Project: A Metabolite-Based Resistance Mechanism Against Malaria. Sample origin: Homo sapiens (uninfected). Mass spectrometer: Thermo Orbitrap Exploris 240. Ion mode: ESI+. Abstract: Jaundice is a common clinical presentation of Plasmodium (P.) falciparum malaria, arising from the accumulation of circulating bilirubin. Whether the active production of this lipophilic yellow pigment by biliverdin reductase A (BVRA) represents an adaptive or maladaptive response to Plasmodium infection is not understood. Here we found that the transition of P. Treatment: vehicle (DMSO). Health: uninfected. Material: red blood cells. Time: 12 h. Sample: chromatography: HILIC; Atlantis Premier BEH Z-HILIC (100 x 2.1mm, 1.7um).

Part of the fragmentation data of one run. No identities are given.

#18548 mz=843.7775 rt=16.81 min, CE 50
# Ion m/z  rel. int.
654.358  100
767.452  97
749.449  56
550.020  53
748.707  52
610.327  51

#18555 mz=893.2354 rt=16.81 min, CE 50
# Ion m/z  rel. int.
654.363  100
767.442  65
866.138  60
813.423  57
441.196  43
577.806  38

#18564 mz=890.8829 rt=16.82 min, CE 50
# Ion m/z  rel. int.
767.440  100
654.357  99
553.311  60
655.359  50
768.449  45
866.507  42
813.424  38
637.337  32
772.422  28
749.445  28
656.365  27
400.161  25
820.487  25
467.187  24
546.254  24
524.247  24
772.926  23
538.226  23

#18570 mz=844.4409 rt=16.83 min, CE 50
# Ion m/z  rel. int.
827.430  100
767.446  98
768.446  82

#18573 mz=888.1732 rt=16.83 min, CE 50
# Ion m/z  rel. int.
417.008  100
553.618  88
604.430  86
409.279  76

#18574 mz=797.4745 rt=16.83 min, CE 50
# Ion m/z  rel. int.
654.357  100
767.445  87
768.444  56
524.247  40
553.310  40
749.441  39
467.188  33
655.363  32
538.222  31
656.372  29
795.411  27
400.165  27
637.315  27
636.850  26
466.282  26
775.456  24
750.438  24
791.412  23

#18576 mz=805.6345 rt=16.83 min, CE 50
# Ion m/z  rel. int.
575.312  100

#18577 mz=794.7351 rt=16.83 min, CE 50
# Ion m/z  rel. int.
110.072  100
694.773  73
84.081  72
120.081  68
422.507  63
231.188  54
178.057  52
365.133  52

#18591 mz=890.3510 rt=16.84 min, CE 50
# Ion m/z  rel. int.
767.441  100
654.358  83
553.311  45
655.368  39
866.510  38
772.428  37
749.445  36
820.479  33
768.446  33
467.188  31
538.227  29
400.164  29
524.247  28
546.260  28
441.192  26
775.433  25
637.333  24
772.925  24

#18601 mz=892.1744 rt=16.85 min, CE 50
# Ion m/z  rel. int.
654.362  100
767.446  87
553.315  66
866.511  65
772.427  54
693.392  52
400.161  50
820.481  44
612.375  44
884.003  42
546.266  41
441.193  40
636.840  40
591.321  38
755.435  36
637.331  35
524.249  35
484.294  32

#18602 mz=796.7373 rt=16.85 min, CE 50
# Ion m/z  rel. int.
654.356  100
767.442  94
749.451  49
538.225  44
637.341  41
467.188  37
772.425  37
736.394  33
656.371  32
693.385  32
553.307  31
400.162  31
484.288  30
792.418  28
524.240  28
569.315  27
768.436  26
629.322  26

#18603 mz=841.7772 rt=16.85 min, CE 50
# Ion m/z  rel. int.
654.356  100
767.442  98
553.312  66
772.422  44
768.447  43
655.362  39
749.447  35
497.214  34
467.186  33
820.483  33
637.332  31
400.161  29
554.297  29
693.380  29
656.365  27
813.421  27
524.246  26
821.481  25

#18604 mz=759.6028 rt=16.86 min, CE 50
# Ion m/z  rel. int.
1054.590  100
865.461  99
1169.270  94
4163.536  92
768.435  89
1243.523  89
1673.663  87

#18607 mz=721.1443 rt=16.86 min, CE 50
# Ion m/z  rel. int.
5995.492  100
767.434  91
3646.058  86
822.761  74

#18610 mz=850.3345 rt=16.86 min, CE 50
# Ion m/z  rel. int.
767.442  100
654.356  75

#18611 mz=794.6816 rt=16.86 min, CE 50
# Ion m/z  rel. int.
110.071  100
179.884  61
129.032  59
542.970  57

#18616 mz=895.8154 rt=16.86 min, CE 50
# Ion m/z  rel. int.
892.287  100
806.407  91
593.328  87
772.424  85
542.290  82
637.343  77

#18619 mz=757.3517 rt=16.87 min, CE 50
# Ion m/z  rel. int.
654.355  100
553.310  87
467.189  77
753.644  71
737.386  60
754.562  57
637.325  55
693.879  49

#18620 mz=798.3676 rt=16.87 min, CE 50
# Ion m/z  rel. int.
654.360  100
767.440  82
553.311  77
636.835  71
717.947  63
554.311  60

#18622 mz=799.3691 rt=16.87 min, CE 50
# Ion m/z  rel. int.
767.441  100
467.189  85
654.360  80
524.259  56
525.743  56

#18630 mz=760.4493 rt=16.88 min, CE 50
# Ion m/z  rel. int.
598.903  100

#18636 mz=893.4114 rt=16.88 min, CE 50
# Ion m/z  rel. int.
654.358  100
767.447  77
553.308  53
655.358  46
500.654  38
772.414  35
417.217  32
647.349  32

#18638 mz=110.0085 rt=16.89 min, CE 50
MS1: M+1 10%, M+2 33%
# Ion m/z  rel. int.
43.345  100
84.256  99
91.213  95
64.004  90

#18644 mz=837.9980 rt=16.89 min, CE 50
# Ion m/z  rel. int.
110.072  100
120.081  60
228.440  34
614.361  30

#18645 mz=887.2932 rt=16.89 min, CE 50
# Ion m/z  rel. int.
110.071  100
120.081  45
129.102  42
637.852  16

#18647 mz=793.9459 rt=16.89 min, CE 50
# Ion m/z  rel. int.
84.081  100
228.430  84
128.277  70
173.250  66
164.400  56
91.061  54
108.231  53
91.397  53

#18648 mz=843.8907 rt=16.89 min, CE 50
# Ion m/z  rel. int.
654.362  100
767.445  85
818.439  62
449.259  53
685.375  51
525.259  43
553.307  42

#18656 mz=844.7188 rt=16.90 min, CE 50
# Ion m/z  rel. int.
767.446  100
439.766  46

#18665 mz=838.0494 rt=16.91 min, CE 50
# Ion m/z  rel. int.
110.071  100
262.796  42
132.155  41
180.949  40
379.187  40
425.836  38
389.391  38
242.076  33

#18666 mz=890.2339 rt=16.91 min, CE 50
# Ion m/z  rel. int.
654.358  100
767.437  96
553.311  50
820.480  40
768.443  39
866.511  39
467.187  34
772.427  31
813.417  30
749.442  30
655.362  28
637.327  28
417.214  26
693.388  24
524.246  23
773.426  23
497.221  22
750.436  22
